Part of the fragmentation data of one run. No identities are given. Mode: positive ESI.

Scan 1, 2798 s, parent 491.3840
# vs, over 70%
473.5088
# s, 30 to 70%
431.4200
# m, 10 to 30%
433.5069 434.5334 474.4654
# w, up to 10%
151.1807 363.4191 403.3914 435.5179 445.4754

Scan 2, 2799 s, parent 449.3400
# vs, over 70%
431.4781
# w, up to 10%
151.1281 193.1887 291.3314 308.2805 309.2461 393.4151 413.4601 430.8479 432.4022

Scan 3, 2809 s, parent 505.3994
# vs, over 70%
487.4576
# m, 10 to 30%
445.5152 469.5361 488.3852
# w, up to 10%
280.9077 407.4410 431.3615 447.3721 449.4047 496.8936

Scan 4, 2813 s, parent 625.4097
# vs, over 70%
607.5253
# s, 30 to 70%
517.4730 533.4646
# m, 10 to 30%
515.4357
# w, up to 10%
201.1109 251.1396 341.2577 411.4026 503.4486 569.4974

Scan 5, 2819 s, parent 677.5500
# vs, over 70%
184.0729
# m, 10 to 30%
185.0764 186.0771
# w, up to 10%
124.9995

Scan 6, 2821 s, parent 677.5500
# vs, over 70%
184.0191
# s, 30 to 70%
185.0021
# m, 10 to 30%
185.9972 659.5912
# w, up to 10%
617.5438 619.6013 660.4477

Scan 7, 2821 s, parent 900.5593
# vs, over 70%
184.0727
# s, 30 to 70%
281.2465 309.2775
# m, 10 to 30%
133.0857
# w, up to 10%
95.8945 202.2569 223.7892 321.2308 669.7542 768.1539

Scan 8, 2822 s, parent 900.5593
# vs, over 70%
281.2153 309.3454 715.6495 882.9510
# s, 30 to 70%
813.6283 865.7146 868.8944 883.8400 892.4717
# m, 10 to 30%
826.5164

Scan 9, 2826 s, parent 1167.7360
# vs, over 70%
1138.1608
# s, 30 to 70%
771.2875 994.3146 1079.8103 1105.1282 1150.3173
# m, 10 to 30%
869.7258 898.6206 1009.9680 1034.7847

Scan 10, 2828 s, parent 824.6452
# vs, over 70%
227.1940 255.2260
# w, up to 10%
271.2431 359.2999 387.3895 624.6737 765.6262 806.7618 807.7168 824.6547

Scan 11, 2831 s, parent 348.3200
# vs, over 70%
330.3930
# s, 30 to 70%
331.2498
# m, 10 to 30%
182.1988 234.1201 259.9656 278.3017 288.3007 290.3472 291.7281 320.3611

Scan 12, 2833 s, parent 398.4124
# vs, over 70%
380.3974
# s, 30 to 70%
299.0872 381.3568
# m, 10 to 30%
352.4243 353.4241
# w, up to 10%
199.1597 338.3526 342.2943 351.3920 368.4240

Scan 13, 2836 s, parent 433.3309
# vs, over 70%
98.9841
# m, 10 to 30%
149.0232 149.0595 150.0629 208.9527 210.9495
# w, up to 10%
95.0854 109.1011 118.1226 123.1165

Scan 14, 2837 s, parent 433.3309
# vs, over 70%
275.1089 289.1518
# s, 30 to 70%
127.0602 141.0334 148.9708 320.9362 322.9196 415.3818
# m, 10 to 30%
293.2570 307.2236

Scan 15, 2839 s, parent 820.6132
# vs, over 70%
255.2709
# s, 30 to 70%
227.1830 803.7174
# m, 10 to 30%
802.8641
# w, up to 10%
227.8338 481.3250 482.3939 515.4603 635.6852

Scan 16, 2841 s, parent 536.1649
# vs, over 70%
299.0609
# s, 30 to 70%
149.0444 281.0504 344.9753
# m, 10 to 30%
167.0549 221.0835 359.0276 415.0352
# w, up to 10%
223.0629 225.0421

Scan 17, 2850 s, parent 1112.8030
# vs, over 70%
227.1995 283.2621
# s, 30 to 70%
255.2308
# w, up to 10%
99.0436 111.0438 133.0857

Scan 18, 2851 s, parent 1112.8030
# vs, over 70%
283.2529
# m, 10 to 30%
227.1599 255.1940 1095.9551
# w, up to 10%
327.3610 359.3748 415.4227 543.5455 1095.1309

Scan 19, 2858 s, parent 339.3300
# vs, over 70%
321.3316
# m, 10 to 30%
265.2850 303.3439 322.3266
# w, up to 10%
135.1134 191.2182 225.1982 271.3402 279.2760 293.2166

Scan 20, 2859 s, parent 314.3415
# vs, over 70%
296.3264
# w, up to 10%
297.2188

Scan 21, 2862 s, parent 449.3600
# vs, over 70%
431.4315
# s, 30 to 70%
141.1490 290.1609 291.2387 308.1942 309.2010
# m, 10 to 30%
142.0768 289.2138 307.2194 391.4215

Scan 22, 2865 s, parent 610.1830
# vs, over 70%
355.0691
# m, 10 to 30%
149.0446 221.0837 239.0942 281.0505 285.0091 299.0611 415.0357
# w, up to 10%
400.9838 418.9942

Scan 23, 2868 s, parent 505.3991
# vs, over 70%
487.5697
# m, 10 to 30%
447.4467 469.4440 488.7158 497.0144
# w, up to 10%
299.1894 333.7273 445.5235 449.4309 459.6646

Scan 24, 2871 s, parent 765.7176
# vs, over 70%
184.0726
# m, 10 to 30%
185.0768 319.2981 437.2011 509.2024
# w, up to 10%
198.9735 227.2006 312.3022 336.3243 354.3368

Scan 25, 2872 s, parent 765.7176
# vs, over 70%
372.3429
# m, 10 to 30%
336.3070 354.3538 707.5474
# w, up to 10%
319.3034 337.3095 747.7035 756.8867

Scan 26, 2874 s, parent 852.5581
# vs, over 70%
184.0727 765.4409
# m, 10 to 30%
509.2031
# w, up to 10%
142.9474 283.2622 284.1147 437.2019 568.2367 603.4066 767.9301

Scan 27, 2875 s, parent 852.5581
# vs, over 70%
765.5853
# s, 30 to 70%
852.5631
# m, 10 to 30%
766.5909 834.6865
# w, up to 10%
563.7487 597.7004 767.6866 793.7736 794.7908 835.7885

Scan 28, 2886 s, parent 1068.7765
# vs, over 70%
227.1999 255.2312 283.2626
# w, up to 10%
95.0855 99.0439 111.0438

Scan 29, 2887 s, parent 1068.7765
# vs, over 70%
283.2322
# s, 30 to 70%
227.1288 255.2047
# m, 10 to 30%
1051.9242
# w, up to 10%
284.0408 309.2858 327.2975 415.4858 487.3728 1050.6589

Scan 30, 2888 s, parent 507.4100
# vs, over 70%
489.5028
# w, up to 10%
252.9693 409.3778 433.4670 447.4543 448.5301 451.3761 461.5554 471.5132 490.4557

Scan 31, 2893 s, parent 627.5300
# vs, over 70%
314.3662 340.3380
# s, 30 to 70%
339.3517 341.3188
# m, 10 to 30%
609.5150
# w, up to 10%
269.3250 270.2987 271.3000 571.5263 610.5328

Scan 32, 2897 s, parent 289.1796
# vs, over 70%
271.3009
# m, 10 to 30%
135.1449 201.1236 204.0063 229.2073 231.2822 253.2880 257.0712 272.2003
# w, up to 10%
177.1379

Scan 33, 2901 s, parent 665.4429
# vs, over 70%
540.4739 541.4761
# s, 30 to 70%
146.9813 184.0726 551.3266
# m, 10 to 30%
495.2629 497.2702 553.3386 607.3895
# w, up to 10%
227.1991

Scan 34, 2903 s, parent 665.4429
# vs, over 70%
540.5970 541.6052 609.5222
# s, 30 to 70%
607.6337 647.7281
# m, 10 to 30%
553.5098 608.6042 630.5707 646.8264 648.6417

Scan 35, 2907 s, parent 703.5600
# vs, over 70%
184.0387
# m, 10 to 30%
185.0211 685.6988
# w, up to 10%
186.0413 684.6839

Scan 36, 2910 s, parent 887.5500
# vs, over 70%
627.6340
# m, 10 to 30%
625.7064 626.6483 855.7953 869.6429
# w, up to 10%
802.8475 827.9155 829.7301 852.4033 870.5206

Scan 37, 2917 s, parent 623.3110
# vs, over 70%
606.2338
# s, 30 to 70%
267.2657
# m, 10 to 30%
322.0324 567.4259
# w, up to 10%
604.6287

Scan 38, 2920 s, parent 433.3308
# vs, over 70%
98.9840
# m, 10 to 30%
208.9523 210.9492
# w, up to 10%
109.1010 123.1165 137.1317 149.0225 149.0592 167.1169 207.1007

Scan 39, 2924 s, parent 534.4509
# vs, over 70%
516.5156
# s, 30 to 70%
517.5602
# m, 10 to 30%
447.4248 474.4807 479.3915 515.5698
# w, up to 10%
476.4712 498.5922 502.5875 504.5383

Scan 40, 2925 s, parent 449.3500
# vs, over 70%
141.0878 290.1798 291.1808 431.4876
# s, 30 to 70%
142.0832 289.0805
# m, 10 to 30%
85.0935 308.1989 309.2142 391.4024

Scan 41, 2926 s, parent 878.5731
# vs, over 70%
791.6831 860.8818
# m, 10 to 30%
287.0879 693.7802 758.4872 773.4698 821.1625 843.8093 846.5433 861.7971

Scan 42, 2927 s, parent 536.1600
# vs, over 70%
299.0610
# s, 30 to 70%
149.0444 281.0504 415.0355
# m, 10 to 30%
167.0550 223.0629 344.9753 359.0276
# w, up to 10%
221.0835 341.0166

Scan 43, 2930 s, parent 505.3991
# vs, over 70%
487.5539
# m, 10 to 30%
445.5223 449.1689
# w, up to 10%
281.2636 398.4641 403.4701 461.4097 471.8212 488.6509 497.0528

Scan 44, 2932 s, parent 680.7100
# vs, over 70%
184.0729
# m, 10 to 30%
185.0765 186.0771
# w, up to 10%
124.9996 340.3564 341.3595

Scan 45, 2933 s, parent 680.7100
# vs, over 70%
340.3852 341.3657
# m, 10 to 30%
184.0404
# w, up to 10%
185.0175 186.0330 342.1792 662.7927

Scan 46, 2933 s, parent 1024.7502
# vs, over 70%
227.1998 255.2311 283.2625
# w, up to 10%
99.0440 111.0439 133.0857 155.0696 309.2780

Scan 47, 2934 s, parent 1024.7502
# vs, over 70%
283.2557
# s, 30 to 70%
227.1894 255.2171
# m, 10 to 30%
1007.8221
# w, up to 10%
309.3624 487.4540 543.5743 1007.0864

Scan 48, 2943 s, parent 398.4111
# vs, over 70%
356.3874 380.3874
# s, 30 to 70%
338.3765
# m, 10 to 30%
312.3614 368.3874
# w, up to 10%
97.1010 111.1166 213.0538 352.3579 370.3302

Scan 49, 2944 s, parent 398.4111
# vs, over 70%
380.4156
# s, 30 to 70%
356.4227
# m, 10 to 30%
299.1913 338.3340 381.4050
# w, up to 10%
312.2802 324.3089 340.3329 363.4408 366.4032

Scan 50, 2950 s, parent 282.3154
# vs, over 70%
265.2571
# s, 30 to 70%
247.2457
# m, 10 to 30%
264.2903
# w, up to 10%
142.1367 163.1749 177.1741 198.2068 212.2334 222.1707 247.9199

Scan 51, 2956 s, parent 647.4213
# vs, over 70%
591.4482
# s, 30 to 70%
479.3805 535.3433
# m, 10 to 30%
629.6324
# w, up to 10%
423.2023 480.2968 536.4482 587.6733 592.5093 628.7394

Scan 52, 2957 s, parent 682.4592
# vs, over 70%
626.4288
# m, 10 to 30%
570.4102 625.5172 648.5028 664.7300
# w, up to 10%
541.6393 606.5905 622.7406 624.7380 665.4812

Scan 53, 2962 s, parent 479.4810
# vs, over 70%
461.5255
# s, 30 to 70%
151.1110 193.1530
# m, 10 to 30%
109.0757 111.0698 123.0951 125.0891 137.0947 165.1487 449.5249

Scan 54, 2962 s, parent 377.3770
# vs, over 70%
109.1009 123.1165
# s, 30 to 70%
95.0853 97.0647 97.1009 111.1165 121.1008 125.0957 137.1320 149.1319

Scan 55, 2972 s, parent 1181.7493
# vs, over 70%
1181.7357
# m, 10 to 30%
617.7192 779.5420 843.5354 873.8646 1031.8400 1137.9541 1139.5508 1152.5776 1164.1427

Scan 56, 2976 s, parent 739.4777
# vs, over 70%
680.5327
# s, 30 to 70%
184.0194
# m, 10 to 30%
227.1586 228.2438 255.2291 256.2476
# w, up to 10%
257.2869 679.5767 721.1949 721.8336

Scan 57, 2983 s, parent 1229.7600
# vs, over 70%
1211.9673
# m, 10 to 30%
309.3719 825.6943 938.7957 1067.8748 1170.2019 1178.4280 1194.9110 1197.1631 1213.1390

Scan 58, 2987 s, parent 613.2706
# vs, over 70%
596.1942
# s, 30 to 70%
239.1618
# m, 10 to 30%
327.2820 340.0196
# w, up to 10%
356.0827 357.0992 358.0327 594.8930

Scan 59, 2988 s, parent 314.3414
# vs, over 70%
297.3250
# m, 10 to 30%
254.3179 298.3145
# w, up to 10%
71.0524 82.9562 109.0792 112.1173 125.1120 229.0357 253.2290

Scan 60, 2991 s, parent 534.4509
# vs, over 70%
516.5887
# m, 10 to 30%
227.2757 474.5286 476.5564 498.5110 502.6095 515.6516 517.5185 525.8608
# w, up to 10%
447.4005

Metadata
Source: Homo sapiens
Mass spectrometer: LTQ Orbitrap Velos
This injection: treatment: icMERS-CoV infection; method: lipidomics LC-MS/MS, HSST3 column, positive mode; material: primary lung fibroblasts; time: 12 h
Dataset: Primary human fibroblasts Lipidome response to an icMERS coronavirus (GNPS)
Accession: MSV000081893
